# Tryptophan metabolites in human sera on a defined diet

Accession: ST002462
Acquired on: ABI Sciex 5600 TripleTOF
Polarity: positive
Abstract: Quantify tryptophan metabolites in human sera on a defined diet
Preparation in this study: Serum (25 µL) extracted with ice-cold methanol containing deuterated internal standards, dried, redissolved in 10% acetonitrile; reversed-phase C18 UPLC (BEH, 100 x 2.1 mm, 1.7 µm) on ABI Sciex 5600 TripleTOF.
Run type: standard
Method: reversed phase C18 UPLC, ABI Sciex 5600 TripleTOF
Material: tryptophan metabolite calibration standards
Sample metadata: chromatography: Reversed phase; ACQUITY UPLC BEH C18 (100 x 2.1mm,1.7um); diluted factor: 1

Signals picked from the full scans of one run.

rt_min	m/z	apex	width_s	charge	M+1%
3.61	115.062	1.0e2	21	-	-
3.61	211.133	1.0e2	37	-	-
3.61	174.097	9.8e1	16	-	-
3.61	135.092	9.7e1	48	-	-
3.61	235.124	9.4e1	21	-	-
3.61	202.130	9.3e1	28	-	-
3.61	125.107	8.8e1	16	-	-
3.61	237.966	8.8e1	30	-	-
3.61	257.278	8.4e1	57	-	-
3.61	144.995	8.1e1	32	-	-
3.61	182.107	7.1e1	21	-	-
3.61	166.104	6.8e1	18	-	-
3.61	145.051	5.3e1	25	-	-
3.64	127.976	9.4e1	23	-	-
3.64	74.943	7.7e1	60	-	-
3.64	155.122	7.3e1	44	-	-
3.64	168.121	4.8e1	23	-	-
3.68	223.090	2.3e2	14	-	-
3.68	199.133	2.3e2	16	-	-
3.68	158.481	2.2e2	16	-	-
3.68	172.996	2.1e2	74	-	-
3.68	151.938	1.9e2	16	-	-
3.68	163.958	1.8e2	28	-	-
3.68	186.006	1.7e2	14	-	-
3.68	94.073	1.7e2	12	-	-
3.68	171.168	1.6e2	14	-	-
3.68	165.080	1.6e2	30	-	-
3.68	160.981	1.6e2	14	-	-
3.68	392.343	1.5e2	18	-	-
3.68	154.104	1.5e2	28	-	-
3.68	253.984	1.5e2	39	-	-
3.68	213.947	1.5e2	23	-	-
3.68	209.967	1.5e2	28	-	-
3.68	153.108	1.4e2	9	-	-
3.68	200.097	1.4e2	21	-	-
3.68	158.135	1.3e2	18	-	-
3.68	239.264	1.2e2	67	-	-
3.68	226.986	1.2e2	9	-	-
3.68	123.093	1.2e2	14	-	-
3.68	210.951	1.1e2	21	-	-
3.68	174.979	1.1e2	18	-	-
3.68	152.087	1.0e2	14	-	-
3.68	171.133	1.0e2	18	-	-
3.68	273.202	9.2e1	18	-	-
3.68	135.941	9.1e1	9	-	-
3.68	137.976	5.9e1	18	-	-
3.68	114.066	5.2e1	32	-	-
3.68	167.051	5.1e1	34	-	-
3.72	172.010	1.8e2	69	-	-
3.72	245.886	1.1e2	18	-	-
3.72	221.141	7.8e1	53	-	-
3.72	185.211	7.1e1	21	-	-
3.72	150.144	6.8e1	25	-	-
3.72	206.013	6.2e1	18	-	-
3.72	286.957	5.1e1	21	-	-
3.76	169.110	1.4e2	32	-	-
3.76	355.116	9.3e1	37	-	-
3.76	273.922	9.0e1	14	-	-
3.76	236.197	8.8e1	9	-	-
3.80	202.132	8.2e1	14	-	-
3.80	213.146	7.5e1	18	-	-
3.84	278.941	8.0e1	34	-	-
3.84	234.890	7.8e1	23	-	-
3.84	188.080	7.0e1	21	-	-
3.84	116.118	6.3e1	32	-	-
3.84	189.887	6.1e1	14	-	-
3.91	127.985	2.0e2	18	-	-
3.91	171.094	1.6e2	18	-	-
3.91	154.101	1.5e2	11	-	-
3.91	102.100	1.4e2	18	-	-
3.91	153.071	1.4e2	32	-	-
3.91	173.980	1.3e2	28	-	-
3.91	281.082	1.2e2	18	-	-
3.91	124.097	1.2e2	37	-	-
3.91	109.037	1.1e2	34	-	-
3.91	176.999	1.0e2	28	-	-
3.91	143.120	7.6e1	18	-	-
3.91	182.098	6.2e1	21	-	-
3.91	134.086	5.3e1	21	-	-
3.95	119.098	7.2e1	62	-	-
3.95	85.001	6.2e1	12	-	-
3.95	85.035	4.8e1	14	-	-
3.99	79.005	1.2e2	16	-	-
4.10	179.090	5.9e1	21	-	-
4.14	355.156	1.2e2	11	-	-
4.14	465.501	9.3e1	18	-	-
4.14	372.151	8.6e1	21	-	-
4.14	268.137	8.5e1	23	-	-
4.14	125.072	7.6e1	30	-	-
4.14	223.197	6.6e1	14	-	-
4.14	149.074	6.5e1	34	-	-
4.18	218.953	1.9e2	11	-	-
4.18	148.951	1.3e2	37	-	-
4.18	259.920	9.3e1	21	-	-
4.18	157.115	9.2e1	21	-	-
4.18	101.068	8.4e1	85	-	-
4.18	132.989	7.5e1	25	-	-
4.18	138.143	6.1e1	23	-	-
4.22	170.099	8.1e1	18	-	-
4.22	192.970	6.4e1	14	-	-
